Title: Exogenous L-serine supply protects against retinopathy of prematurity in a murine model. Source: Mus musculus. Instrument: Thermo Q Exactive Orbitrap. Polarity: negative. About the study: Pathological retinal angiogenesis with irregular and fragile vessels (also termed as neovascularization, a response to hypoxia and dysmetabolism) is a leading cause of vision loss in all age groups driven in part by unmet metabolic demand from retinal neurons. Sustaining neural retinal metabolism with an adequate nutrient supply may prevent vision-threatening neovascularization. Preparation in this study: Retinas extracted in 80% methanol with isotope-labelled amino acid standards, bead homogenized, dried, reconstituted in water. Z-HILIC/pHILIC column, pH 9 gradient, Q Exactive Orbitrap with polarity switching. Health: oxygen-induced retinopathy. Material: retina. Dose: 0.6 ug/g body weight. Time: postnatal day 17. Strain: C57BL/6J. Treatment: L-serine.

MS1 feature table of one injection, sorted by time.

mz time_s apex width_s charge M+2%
88.4896 416 2.8e4 15 - -
192.9965 416 2.7e4 17 - -
69.9180 416 2.6e4 18 - -
155.9454 416 2.4e4 10 - -
177.0392 416 2.3e4 22 - -
292.8902 416 2.3e4 18 - -
100.6821 416 2.2e4 13 - -
78.3545 416 2.2e4 15 - -
462.3153 416 2.1e4 10 - -
208.0614 416 1.9e4 17 - -
226.5334 416 1.9e4 19 - -
67.0307 416 1.8e4 10 - -
174.0850 416 1.8e4 13 - -
270.1096 416 1.5e4 16 - -
91.7170 416 1.4e4 10 - -
83.8189 416 1.2e4 14 - -
154.0605 417 6.0e4 14 - -
252.0989 417 4.3e4 7 - -
170.0456 417 3.6e4 7 - -
113.0342 417 3.5e4 18 - -
84.7106 417 3.4e4 10 - -
227.1036 417 3.2e4 26 - -
353.9580 417 2.8e4 17 - -
100.6810 417 2.6e4 18 - -
181.0504 417 2.3e4 22 - -
134.0423 417 2.2e4 16 - -
115.5779 417 2.2e4 19 - -
157.3141 417 2.2e4 15 - -
78.3541 417 2.1e4 17 - -
87.2973 417 2.0e4 17 - -
629.2585 417 1.9e4 23 - -
222.0143 417 1.8e4 10 - -
214.1084 417 1.6e4 22 - -
108.0442 417 1.2e4 29 - -
85.9683 417 1.2e4 8 - -
137.9850 417 1.2e4 10 - -
87.9737 417 1.2e4 10 - -
289.9844 417 1.2e4 12 - -
78.4162 417 1.2e4 16 - -
256.0304 418 5.7e4 21 - -
90.0292 418 2.6e4 10 - -
78.3855 418 2.3e4 17 - -
69.9176 418 2.2e4 23 - -
84.7126 418 1.8e4 17 - -
298.9882 418 1.6e4 8 - -
187.2168 418 1.5e4 15 - -
115.5229 418 1.2e4 12 - -
106.0196 420 7.7e4 35 - -
269.9779 420 3.7e4 18 - -
221.9169 420 2.8e4 18 - -
115.0192 420 2.5e4 12 - -
96.9835 420 2.0e4 12 - -
74.0234 420 1.7e4 13 - -
190.0800 420 1.5e4 17 - -
272.9709 420 1.4e4 12 - -
67.1817 420 1.2e4 16 - -
83.1900 420 1.2e4 10 - -
219.0316 421 3.7e4 17 - -
462.3123 421 2.4e4 9 - -
201.0561 421 2.3e4 13 - -
294.9921 421 2.1e4 23 - -
84.5480 421 1.8e4 17 - -
906.1302 421 1.7e4 20 - -
279.6696 421 1.7e4 26 - -
115.5787 421 1.6e4 23 - -
69.8916 421 1.5e4 22 - -
78.3865 421 1.5e4 31 - -
88.7900 421 1.4e4 18 - -
178.9823 421 1.4e4 18 - -
278.1146 421 1.4e4 78 - -
310.9008 421 1.4e4 20 - -
411.1080 421 1.3e4 7 - -
288.9848 422 9.9e4 14 - -
245.0767 422 2.7e4 15 - -
287.9883 422 2.5e4 15 - -
88.4903 422 1.7e4 9 - -
271.9738 422 1.7e4 18 - -
116.0331 422 1.6e4 9 - -
399.0578 422 1.6e4 6 - -
89.2565 422 1.5e4 15 - -
151.0690 422 1.2e4 18 - -
330.9772 422 1.2e4 14 - -
350.1081 424 4.4e4 18 - -
172.9856 424 3.6e4 18 - -
379.0994 424 3.3e4 14 - -
84.7119 424 2.4e4 18 - -
137.0704 424 2.1e4 10 - -
906.1110 424 1.8e4 17 - -
192.0875 424 1.7e4 35 - -
197.0042 424 1.6e4 15 - -
149.0705 424 1.6e4 27 - -
260.0949 424 1.5e4 18 - -
83.3988 424 1.5e4 12 - -
134.0219 424 1.4e4 17 - -
142.0493 424 1.4e4 12 - -
153.0653 424 1.4e4 14 - -
433.1207 424 1.3e4 15 - -
82.1574 424 1.3e4 17 - -
199.0362 425 4.9e4 14 - -
315.0324 425 3.7e4 13 - -
332.9903 425 3.0e4 13 - -
86.0235 425 2.9e4 44 - -
215.0672 425 2.4e4 13 - -
78.3858 425 2.4e4 25 - -
185.0453 425 2.2e4 17 - -
96.0077 425 2.1e4 6 - -
268.0939 425 1.9e4 12 - -
88.4908 425 1.9e4 8 - -
67.0289 425 1.9e4 32 - -
218.0670 425 1.8e4 14 - -
206.0668 425 1.8e4 32 - -
69.9184 425 1.6e4 9 - -
157.3163 425 1.6e4 9 - -
238.0833 425 1.6e4 32 - -
150.9963 425 1.5e4 22 - -
121.0277 425 1.5e4 10 - -
171.1375 425 1.5e4 6 - -
301.0554 425 1.4e4 11 - -
232.9283 425 1.4e4 33 - -
121.9842 425 1.4e4 22 - -
175.0973 425 1.2e4 25 - -
106.0593 426 7.1e4 16 - -
182.0113 426 6.9e4 15 - -
106.0203 426 4.5e4 8 - -
135.0581 426 4.3e4 14 - -
93.0081 426 4.1e4 27 - -
191.0559 426 3.4e4 14 - -
188.0927 426 3.1e4 11 - -
200.0563 426 3.1e4 28 - -
107.0549 426 3.1e4 21 - -
199.0611 426 2.8e4 8 - -
147.0548 426 2.3e4 17 - -
115.0750 426 1.8e4 34 - -
264.0990 426 1.8e4 16 - -
222.0771 426 1.8e4 35 - -
116.0338 426 1.6e4 5 - -
136.0266 427 5.2e4 13 - -
309.0243 427 3.3e4 13 - -
117.0444 427 2.1e4 28 - -
225.9607 427 1.9e4 12 - -
203.0559 427 1.2e4 31 - -
331.0063 427 1.2e4 9 - -
223.9624 428 3.2e4 17 - -
151.0497 428 1.7e4 21 - -
95.0601 428 1.5e4 28 - -
93.0444 428 1.5e4 18 - -
250.0834 428 1.4e4 8 - -
69.9188 428 1.3e4 14 - -
137.0535 428 1.2e4 25 - -
176.0450 428 1.2e4 29 - -
144.0187 428 1.1e4 22 - -
176.0007 430 2.1e4 13 - -
79.9561 431 5.2e4 12 - -
369.0596 431 4.8e4 13 - -
135.0008 431 3.3e4 16 - -
220.0073 431 1.4e4 13 - -
110.0233 431 1.4e4 16 - -
87.0439 432 5.2e4 27 - -
106.9794 432 3.7e4 12 - -
283.0106 432 2.3e4 11 - -
336.8972 432 1.9e4 39 - -
298.9554 432 1.8e4 9 - -
134.0537 432 1.7e4 58 - -
92.0322 432 1.5e4 49 - -
163.0691 432 1.2e4 17 - -
139.0610 432 1.2e4 38 - -
221.9186 432 1.1e4 27 - -
121.0393 434 6.1e4 38 - -
322.0910 434 2.7e4 13 - -
130.0494 434 1.6e4 14 - -
185.0565 434 1.2e4 5 - -
173.0940 435 4.5e4 8 - -
73.0282 435 3.4e4 17 - -
408.1398 435 2.4e4 15 - -
147.0298 435 2.3e4 21 - -
137.0229 435 2.2e4 12 - -
125.9892 435 1.5e4 12 - -
160.0614 437 3.0e4 19 - -
124.9652 437 1.7e4 12 - -
131.0599 437 1.3e4 24 - -
89.0384 438 6.2e4 6 - -
89.0082 438 5.0e4 8 - -
177.0392 438 4.9e4 7 - -
106.0597 438 4.9e4 8 - -
106.0202 438 4.1e4 14 - -
126.0293 438 1.9e4 35 - -
107.0553 438 1.9e4 8 - -
150.0293 438 1.7e4 29 - -
94.9629 438 1.7e4 12 - -
164.1080 439 1.7e4 17 - -
192.9892 440 1.3e4 12 - -
173.0940 442 5.1e4 8 - -
107.9327 442 4.9e4 30 - -
89.0076 442 4.5e4 14 - -
253.0487 442 4.0e4 16 - -
348.0629 442 3.4e4 15 - -
139.0056 442 2.0e4 28 - -
351.1313 442 1.8e4 11 - -
204.0627 442 1.4e4 14 - -
178.9822 442 1.3e4 21 - -
